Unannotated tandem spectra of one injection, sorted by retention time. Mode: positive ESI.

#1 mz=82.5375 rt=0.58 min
(49.987 82)
(55.935 197)
(56.965 245)
(58.997 374)
(60.998 340)
(71.029 143)
(74.976 211)
(77.008 999)
(78.031 82)
(79.006 75)
(80.034 320)

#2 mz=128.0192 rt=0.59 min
(55.054 20)
(55.934 33)
(70.052 21)
(71.950 34)
(82.013 22)
(82.065 44)
(86.992 36)
(95.019 46)
(96.862 21)
(97.007 59)
(100.025 69)
(101.024 35)
(105.003 111)
(106.003 49)
(116.044 21)
(118.035 397)
(119.037 22)
(120.032 29)
(123.014 999)
(124.015 100)
(125.012 62)
(128.020 47)

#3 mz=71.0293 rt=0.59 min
(45.106 157)
(47.143 35)
(49.986 43)
(50.717 35)
(55.931 67)
(58.998 999)
(59.361 118)
(59.520 86)
(66.573 47)
(68.331 51)
(68.527 650)
(69.526 67)
(71.028 86)

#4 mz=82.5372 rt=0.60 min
(56.965 794)
(58.997 524)
(59.015 131)
(59.998 393)
(70.010 172)
(71.031 467)
(77.008 999)
(78.031 147)
(78.104 106)
(79.009 156)
(80.035 819)
(81.033 180)

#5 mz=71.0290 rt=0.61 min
(49.989 104)
(57.428 68)
(58.998 999)
(59.521 119)
(60.457 54)
(60.999 65)
(62.024 43)
(62.989 47)
(67.998 108)
(68.526 978)
(71.031 385)

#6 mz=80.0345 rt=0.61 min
(54.939 256)
(55.933 203)
(56.940 80)
(56.959 212)
(56.964 469)
(58.999 362)
(59.068 80)
(72.028 159)
(76.023 248)
(77.008 999)

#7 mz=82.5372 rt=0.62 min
(54.938 95)
(56.049 101)
(56.964 999)
(58.998 672)
(59.998 220)
(60.944 131)
(61.036 166)
(70.990 202)
(71.029 696)
(74.975 107)
(77.009 785)
(78.009 161)
(79.004 113)
(80.035 428)

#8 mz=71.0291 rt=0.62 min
(49.988 57)
(50.957 36)
(51.374 43)
(53.997 59)
(58.998 516)
(59.509 45)
(59.521 129)
(59.553 31)
(61.322 36)
(67.990 36)
(68.527 999)
(68.996 63)
(69.056 38)
(71.029 307)

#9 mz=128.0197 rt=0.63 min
(82.014 21)
(84.961 22)
(86.993 35)
(100.025 24)
(105.004 135)
(118.035 364)
(119.036 55)
(120.032 26)
(123.014 999)
(124.015 147)
(125.012 82)
(128.020 35)

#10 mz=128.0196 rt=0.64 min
(86.993 24)
(100.024 28)
(105.004 91)
(118.035 318)
(119.036 29)
(123.013 999)
(124.014 118)
(125.012 63)
(128.018 21)

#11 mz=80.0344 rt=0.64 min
(53.037 217)
(56.964 630)
(58.997 717)
(59.006 217)
(65.938 195)
(67.996 326)
(74.976 999)
(76.970 217)
(77.009 869)

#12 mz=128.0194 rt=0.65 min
(86.992 23)
(100.026 25)
(105.004 103)
(118.035 346)
(119.032 31)
(120.032 42)
(123.014 999)
(124.014 96)
(125.012 94)
(128.019 32)

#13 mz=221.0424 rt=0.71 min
(82.944 428)
(96.920 999)
(105.007 61)
(117.039 82)
(118.034 75)
(123.013 88)
(131.072 61)
(133.038 136)
(146.069 374)
(151.044 143)
(160.084 61)
(190.987 95)
(218.867 184)

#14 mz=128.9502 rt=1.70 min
(53.002 143)
(55.935 373)
(58.065 100)
(67.020 143)
(70.064 143)
(82.058 268)
(83.060 86)
(86.031 172)
(88.074 177)
(97.007 999)
(98.060 110)
(99.042 100)
(103.996 215)
(108.960 148)
(110.060 86)
(120.985 110)
(123.010 129)
(123.944 120)
(124.983 96)
(125.959 272)
(126.968 124)
(126.976 129)

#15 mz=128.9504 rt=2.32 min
(55.934 413)
(55.976 52)
(82.064 237)
(84.043 91)
(84.080 282)
(88.075 170)
(88.952 91)
(88.982 70)
(89.908 170)
(92.983 76)
(97.007 999)
(100.078 70)
(106.978 61)
(107.947 67)
(107.950 61)
(108.960 143)
(109.032 106)
(118.034 103)
(123.949 106)
(125.001 91)
(125.960 55)
(127.033 76)

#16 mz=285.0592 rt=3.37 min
(100.024 226)
(120.984 226)
(160.983 171)
(162.966 219)
(169.047 198)
(183.008 171)
(191.023 171)
(195.972 253)
(210.938 301)
(219.968 233)
(221.893 212)
(225.002 178)
(225.036 999)
(226.044 260)
(236.873 192)
(243.970 260)
(253.026 280)
(253.038 219)
(255.047 417)
(263.902 356)
(265.002 171)
(285.061 205)

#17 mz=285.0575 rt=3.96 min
(93.072 199)
(132.982 267)
(133.083 168)
(138.831 174)
(153.128 298)
(159.072 211)
(163.043 205)
(166.023 360)
(178.994 174)
(186.955 174)
(187.153 168)
(204.945 199)
(222.087 285)
(225.042 999)
(225.200 180)
(228.266 168)
(233.987 205)
(253.028 515)
(253.036 496)
(263.900 515)
(263.914 192)
(285.061 677)

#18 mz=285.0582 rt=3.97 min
(80.948 180)
(148.953 121)
(158.989 114)
(159.130 125)
(190.969 147)
(203.983 228)
(211.022 195)
(217.003 151)
(224.985 330)
(225.035 999)
(225.046 518)
(225.153 176)
(226.034 158)
(226.045 118)
(236.995 125)
(238.967 158)
(244.044 140)
(253.027 272)
(253.040 213)
(255.043 162)
(263.909 158)
(285.058 132)

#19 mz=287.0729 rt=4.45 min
(111.051 138)
(113.065 247)
(126.965 144)
(129.970 161)
(168.028 396)
(174.140 144)
(198.894 178)
(206.250 166)
(209.027 144)
(225.034 281)
(227.050 471)
(244.964 132)
(245.067 172)
(247.914 207)
(255.045 999)
(255.057 505)
(258.911 161)
(263.904 368)
(264.917 178)
(273.181 138)
(281.926 155)
(287.073 787)

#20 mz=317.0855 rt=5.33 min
(97.026 126)
(111.116 118)
(133.069 155)
(139.036 110)
(161.105 114)
(167.030 163)
(169.011 159)
(198.901 179)
(202.026 265)
(204.962 110)
(211.020 999)
(212.024 130)
(216.972 204)
(246.897 106)
(271.207 110)
(285.032 118)
(285.056 522)
(285.069 640)
(285.083 273)
(301.221 102)
(305.905 118)
(317.083 212)

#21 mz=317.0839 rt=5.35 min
(83.048 67)
(105.069 78)
(136.050 75)
(139.036 423)
(141.018 129)
(159.062 83)
(166.090 123)
(169.011 471)
(207.023 70)
(211.021 999)
(211.080 99)
(212.025 249)
(213.024 83)
(214.951 75)
(239.038 86)
(257.068 67)
(271.045 75)
(272.046 72)
(285.061 651)
(286.061 169)
(315.153 112)
(317.081 292)

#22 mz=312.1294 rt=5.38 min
(75.044 42)
(85.026 34)
(99.044 88)
(115.039 547)
(143.035 233)
(155.039 35)
(156.031 33)
(161.041 51)
(170.971 56)
(171.028 999)
(172.030 98)
(192.950 32)
(214.076 31)
(217.035 62)
(231.011 32)
(231.055 362)
(232.054 45)
(233.056 72)
(244.016 61)
(245.064 91)
(266.917 36)
(293.256 38)

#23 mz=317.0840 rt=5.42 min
(86.120 23)
(97.026 30)
(120.882 29)
(139.036 196)
(141.014 63)
(167.032 57)
(169.011 307)
(170.012 33)
(211.022 999)
(212.026 74)
(225.036 30)
(229.029 35)
(231.995 20)
(245.156 28)
(285.060 474)
(285.085 53)
(286.062 86)

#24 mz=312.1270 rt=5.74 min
(86.033 89)
(113.973 82)
(115.039 361)
(133.048 67)
(143.033 279)
(144.988 67)
(161.044 125)
(171.029 999)
(172.034 106)
(185.054 69)
(197.056 89)
(207.005 76)
(217.071 97)
(219.042 97)
(231.045 184)
(231.056 292)
(243.965 93)
(245.065 372)
(251.225 91)
(252.955 76)
(290.053 67)
(310.327 71)

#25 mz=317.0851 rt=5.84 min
(137.105 87)
(141.014 80)
(156.947 70)
(169.011 95)
(176.927 72)
(202.048 100)
(203.156 75)
(211.021 999)
(212.031 130)
(221.089 65)
(225.002 72)
(225.035 90)
(238.957 67)
(241.942 70)
(269.073 142)
(275.956 80)
(278.877 67)
(285.053 583)
(285.080 102)
(287.883 72)
(301.118 72)
(317.082 254)

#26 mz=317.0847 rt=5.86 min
(136.033 70)
(139.034 138)
(141.018 178)
(145.069 83)
(164.043 83)
(169.008 120)
(184.958 93)
(185.086 108)
(210.963 73)
(210.982 70)
(211.021 999)
(212.025 153)
(225.041 70)
(243.239 83)
(244.042 85)
(251.049 108)
(263.147 73)
(282.866 90)
(285.055 340)
(285.066 260)
(286.069 85)
(317.082 198)

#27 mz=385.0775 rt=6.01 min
(113.070 141)
(150.029 175)
(177.020 264)
(178.025 169)
(190.996 147)
(193.047 249)
(205.013 212)
(205.025 139)
(206.020 189)
(209.051 163)
(221.043 219)
(223.024 150)
(237.040 330)
(238.043 141)
(261.003 175)
(265.037 282)
(283.043 273)
(293.026 999)
(311.040 143)
(321.023 165)
(325.055 511)
(326.057 143)

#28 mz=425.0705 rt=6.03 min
(111.042 57)
(151.014 59)
(179.087 59)
(202.118 61)
(218.021 57)
(221.040 59)
(235.020 65)
(238.125 63)
(242.015 65)
(263.128 72)
(275.964 69)
(277.032 86)
(277.046 72)
(299.070 72)
(319.037 177)
(337.057 244)
(365.043 90)
(365.058 120)
(389.060 111)
(396.914 82)
(407.067 147)
(425.071 999)

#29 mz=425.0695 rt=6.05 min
(157.963 125)
(170.012 73)
(198.067 71)
(209.138 87)
(218.028 77)
(221.042 67)
(255.104 75)
(276.183 77)
(277.033 193)
(277.046 185)
(291.026 66)
(319.041 127)
(337.045 137)
(337.055 152)
(338.054 67)
(353.083 116)
(365.048 177)
(375.020 120)
(375.043 85)
(407.051 172)
(407.075 106)
(425.068 999)

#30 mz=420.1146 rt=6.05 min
(193.056 189)
(205.017 228)
(209.042 182)
(221.048 144)
(237.040 197)
(249.050 183)
(261.002 185)
(261.013 137)
(265.036 427)
(266.040 142)
(279.051 187)
(281.074 165)
(283.046 212)
(293.029 524)
(294.031 180)
(325.060 999)
(326.060 156)
(326.069 197)
(353.052 413)
(353.070 269)
(385.069 331)
(385.086 284)

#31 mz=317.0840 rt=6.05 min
(97.024 84)
(139.038 84)
(149.098 87)
(153.019 96)
(159.031 125)
(159.075 103)
(166.036 116)
(169.013 154)
(211.022 999)
(220.877 132)
(224.047 93)
(229.029 93)
(232.172 109)
(244.124 90)
(256.924 116)
(285.016 93)
(285.062 315)
(285.078 193)
(286.062 135)
(292.922 116)
(313.237 100)
(317.087 231)

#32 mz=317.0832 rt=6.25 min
(91.056 182)
(109.101 157)
(120.049 182)
(121.098 201)
(139.043 295)
(141.016 295)
(192.960 163)
(208.891 239)
(211.021 999)
(211.033 452)
(225.037 182)
(228.043 245)
(231.114 258)
(249.025 276)
(253.127 176)
(267.232 308)
(276.024 207)
(278.191 201)
(279.158 163)
(285.062 628)
(292.929 170)
(317.079 383)

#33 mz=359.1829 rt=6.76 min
(81.071 38)
(113.102 21)
(116.972 22)
(121.036 23)
(179.043 58)
(206.975 24)
(233.187 32)
(241.036 21)
(241.068 31)
(247.012 28)
(253.157 24)
(256.163 21)
(259.083 23)
(278.882 24)
(283.206 23)
(286.906 45)
(315.161 31)
(319.086 27)
(328.326 27)
(334.773 24)
(341.178 21)
(359.184 999)

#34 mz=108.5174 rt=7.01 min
(51.024 45)
(55.043 51)
(55.055 48)
(55.934 54)
(57.934 36)
(72.936 191)
(85.999 45)
(86.007 45)
(87.005 999)
(87.034 51)
(88.005 42)
(89.947 36)
(90.947 118)
(93.020 36)
(95.010 54)
(96.009 245)
(97.932 42)
(99.016 33)
(99.948 61)
(101.956 54)
(105.071 58)

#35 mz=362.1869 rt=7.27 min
(95.062 60)
(105.070 52)
(124.111 52)
(124.117 54)
(138.129 58)
(159.087 44)
(163.104 49)
(183.071 48)
(207.027 54)
(214.094 57)
(223.039 78)
(223.068 111)
(225.083 45)
(229.159 45)
(237.131 48)
(249.065 71)
(249.072 62)
(261.075 56)
(263.099 61)
(289.106 47)
(360.259 105)
(362.188 999)

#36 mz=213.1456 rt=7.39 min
(70.065 168)
(83.083 150)
(90.904 204)
(93.070 232)
(114.091 123)
(125.064 168)
(131.929 132)
(131.969 168)
(138.997 132)
(144.971 150)
(145.941 191)
(146.927 114)
(151.103 118)
(152.024 100)
(153.025 177)
(156.065 159)
(167.146 109)
(167.949 132)
(172.976 118)
(185.074 123)
(204.919 159)
(213.147 999)

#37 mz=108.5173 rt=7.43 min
(55.933 236)
(56.965 159)
(72.937 123)
(85.946 72)
(86.087 77)
(87.004 999)
(90.947 451)
(95.015 113)
(96.010 543)
(97.010 656)
(99.946 266)
(105.016 118)
(106.007 77)
(106.966 210)

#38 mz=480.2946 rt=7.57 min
(69.070 209)
(109.101 328)
(129.106 276)
(143.084 209)
(155.085 233)
(160.058 190)
(165.094 185)
(167.089 181)
(173.133 233)
(177.090 195)
(177.135 243)
(217.127 190)
(239.181 247)
(250.109 214)
(264.132 181)
(294.071 181)
(340.239 219)
(362.203 247)
(443.897 200)
(451.180 185)
(462.311 190)
(480.300 999)

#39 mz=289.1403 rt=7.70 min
(81.069 348)
(82.032 318)
(91.053 161)
(95.049 161)
(109.063 232)
(109.100 187)
(112.919 187)
(116.990 212)
(117.073 373)
(136.050 282)
(147.110 227)
(153.090 212)
(158.068 182)
(162.973 177)
(167.089 389)
(197.045 192)
(198.125 182)
(200.158 202)
(202.110 172)
(215.142 177)
(229.126 363)
(289.138 999)

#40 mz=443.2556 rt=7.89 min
(109.101 221)
(130.049 459)
(163.153 328)
(185.084 450)
(185.091 242)
(186.092 282)
(195.082 229)
(209.102 254)
(213.115 205)
(260.141 287)
(296.205 635)
(298.114 213)
(314.208 250)
(314.223 434)
(315.131 282)
(408.230 225)
(414.985 266)
(425.244 287)
(426.210 266)
(426.240 311)
(427.247 369)
(443.257 999)

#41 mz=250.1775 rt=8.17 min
(81.034 510)
(81.068 428)
(88.969 611)
(89.061 551)
(94.958 448)
(107.083 836)
(108.953 775)
(121.104 611)
(133.096 571)
(143.087 530)
(150.965 448)
(158.114 653)
(159.094 836)
(164.088 591)
(167.022 591)
(169.987 734)
(192.947 877)
(211.017 673)
(222.949 653)
(223.008 815)
(223.942 999)
(230.153 836)

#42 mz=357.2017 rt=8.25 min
(95.086 662)
(97.069 592)
(109.068 581)
(109.103 337)
(119.089 639)
(127.022 465)
(143.084 372)
(164.038 383)
(181.156 383)
(189.042 337)
(198.124 534)
(212.109 407)
(227.072 488)
(237.094 360)
(256.208 383)
(338.279 790)
(340.167 999)
(342.180 500)
(355.175 407)
(355.189 674)
(355.207 790)
(355.308 430)

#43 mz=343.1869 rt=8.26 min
(129.067 17)
(133.103 14)
(170.104 14)
(171.117 15)
(184.076 28)
(198.100 20)
(200.104 19)
(209.068 14)
(210.029 14)
(212.114 34)
(213.106 14)
(213.116 21)
(214.129 18)
(216.102 29)
(216.111 24)
(229.993 14)
(243.071 22)
(244.134 39)
(296.206 17)
(297.207 18)
(341.219 23)
(343.189 999)

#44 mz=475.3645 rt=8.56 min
(97.077 34)
(105.068 31)
(112.088 74)
(114.103 999)
(115.105 48)
(241.194 31)
(242.156 48)
(245.178 31)
(352.265 87)
(353.273 35)
(369.291 35)
(384.291 119)
(385.293 36)
(394.282 61)
(394.304 49)
(411.318 81)
(426.309 36)
(443.339 992)
(444.254 36)
(444.342 247)
(445.353 32)
(475.363 534)

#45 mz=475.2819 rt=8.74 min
(109.101 602)
(159.115 518)
(209.136 406)
(239.184 541)
(251.178 999)
(257.195 570)
(269.189 752)
(279.171 439)
(296.204 527)
(314.210 527)
(352.225 476)
(352.251 425)
(380.222 490)
(398.230 598)
(398.244 957)
(408.245 481)
(426.222 710)
(426.240 910)
(443.249 434)
(443.275 570)
(458.253 453)
(475.284 961)

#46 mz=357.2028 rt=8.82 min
(108.083 30)
(109.100 35)
(123.091 31)
(133.100 32)
(157.101 26)
(159.118 31)
(183.130 27)
(185.137 27)
(202.993 29)
(242.132 28)
(251.116 27)
(253.209 27)
(262.135 28)
(263.142 26)
(273.114 26)
(341.201 63)
(341.229 24)
(342.040 33)
(343.197 29)
(355.187 27)
(355.202 48)
(357.203 999)

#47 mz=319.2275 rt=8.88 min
(91.055 666)
(93.069 625)
(95.086 950)
(105.069 888)
(107.085 892)
(109.100 826)
(119.086 999)
(123.119 456)
(131.087 608)
(133.107 399)
(143.086 514)
(145.099 571)
(157.102 563)
(159.079 498)
(159.118 510)
(169.102 666)
(171.079 378)
(183.119 444)
(197.128 399)
(283.211 448)
(301.224 711)
(319.228 748)

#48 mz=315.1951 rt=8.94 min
(69.070 412)
(81.069 545)
(91.054 491)
(95.085 308)
(105.070 614)
(107.088 271)
(109.101 324)
(119.085 560)
(121.100 279)
(131.085 606)
(143.086 356)
(145.100 348)
(157.101 380)
(159.118 300)
(161.060 428)
(213.129 372)
(227.142 274)
(269.185 383)
(279.174 369)
(297.181 577)
(297.190 513)
(315.198 999)

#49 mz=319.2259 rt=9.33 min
(69.070 702)
(79.055 330)
(81.070 591)
(91.055 622)
(93.070 674)
(95.085 406)
(105.070 999)
(107.085 549)
(109.101 575)
(111.117 565)
(119.086 794)
(131.086 655)
(133.101 445)
(135.080 379)
(143.086 555)
(145.101 690)
(157.102 571)
(161.095 365)
(171.117 466)
(199.147 368)
(235.135 322)
(319.224 609)

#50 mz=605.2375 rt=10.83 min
(484.218 26)
(485.233 36)
(498.203 127)
(499.217 160)
(500.221 304)
(501.225 335)
(502.231 100)
(522.226 37)
(522.242 28)
(527.211 158)
(528.213 134)
(529.224 347)
(530.224 113)
(531.209 50)
(531.230 34)
(543.206 23)
(545.218 52)
(546.239 60)
(547.229 21)
(547.252 24)
(603.227 348)
(605.239 999)

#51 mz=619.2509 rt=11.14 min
(483.228 56)
(498.210 145)
(499.221 156)
(500.225 230)
(501.235 133)
(502.237 107)
(528.234 55)
(529.180 69)
(531.212 102)
(531.254 64)
(543.206 301)
(543.259 70)
(544.201 165)
(544.224 199)
(544.259 56)
(545.218 668)
(546.221 276)
(559.230 78)
(560.245 178)
(561.250 56)
(617.251 532)
(619.259 999)

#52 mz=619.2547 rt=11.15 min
(498.205 211)
(499.209 126)
(499.227 106)
(500.208 234)
(500.228 207)
(500.242 158)
(501.219 120)
(501.244 110)
(527.218 152)
(531.209 134)
(543.202 304)
(543.217 421)
(544.210 149)
(544.244 105)
(545.222 540)
(545.252 272)
(546.235 322)
(558.243 134)
(559.234 134)
(561.254 157)
(617.243 497)
(619.258 999)

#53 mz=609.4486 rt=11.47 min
(91.054 340)
(95.087 370)
(107.085 330)
(109.101 410)
(119.085 425)
(133.102 265)
(143.086 305)
(159.115 265)
(161.135 689)
(163.165 260)
(171.120 285)
(173.132 300)
(191.179 340)
(219.183 285)
(231.183 345)
(241.195 320)
(257.185 260)
(259.212 335)
(261.219 265)
(333.250 694)
(461.364 260)
(609.449 999)

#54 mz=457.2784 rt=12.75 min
(97.099 23)
(133.086 19)
(240.163 88)
(271.135 31)
(313.176 113)
(321.110 23)
(362.710 25)
(369.240 29)
(393.739 19)
(453.414 38)
(457.281 999)

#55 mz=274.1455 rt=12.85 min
(69.063 98)
(95.087 196)
(106.067 125)
(121.100 128)
(122.071 84)
(134.039 135)
(149.130 135)
(159.077 135)
(166.062 96)
(166.125 160)
(167.072 463)
(168.081 144)
(169.088 438)
(177.166 87)
(180.082 910)
(180.120 144)
(181.086 408)
(182.088 153)
(183.094 235)
(257.126 107)
(272.144 91)
(274.146 999)

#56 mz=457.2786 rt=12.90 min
(104.101 12)
(114.959 15)
(134.091 36)
(196.086 33)
(221.262 12)
(269.786 23)
(299.194 13)
(313.155 15)
(341.046 12)
(370.380 20)
(433.879 12)
(450.759 23)
(454.045 13)
(457.278 999)

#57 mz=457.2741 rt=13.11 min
(112.121 21)
(163.130 16)
(173.083 13)
(201.187 32)
(210.048 15)
(272.781 13)
(293.983 43)
(294.004 31)
(295.142 21)
(320.028 13)
(353.226 19)
(457.277 999)

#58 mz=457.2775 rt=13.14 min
(248.285 17)
(273.098 26)
(314.164 28)
(457.278 999)

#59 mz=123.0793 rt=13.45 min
(50.921 74)
(55.019 80)
(62.930 74)
(81.073 222)
(96.093 68)
(98.951 111)
(123.080 999)

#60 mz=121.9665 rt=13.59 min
(47.949 296)
(55.053 407)
(62.928 888)
(67.053 999)
(79.053 333)
(80.902 592)
(98.952 888)
(105.068 444)
(107.047 444)
(107.074 370)
(108.059 703)
(119.085 481)

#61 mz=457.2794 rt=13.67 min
(147.115 32)
(155.072 26)
(313.157 55)
(313.686 40)
(320.996 29)
(392.370 23)
(455.299 32)
(457.286 999)

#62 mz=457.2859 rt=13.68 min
(53.997 23)
(238.025 18)
(284.228 18)
(313.158 65)
(446.382 25)
(453.962 16)
(455.703 16)
(457.280 999)

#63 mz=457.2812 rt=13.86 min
(52.028 21)
(89.059 24)
(92.092 32)
(126.866 24)
(214.969 40)
(313.154 24)
(457.279 999)

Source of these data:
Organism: Dictyotales
Instrument: UHPLC-ESI-MS qTof
Preparation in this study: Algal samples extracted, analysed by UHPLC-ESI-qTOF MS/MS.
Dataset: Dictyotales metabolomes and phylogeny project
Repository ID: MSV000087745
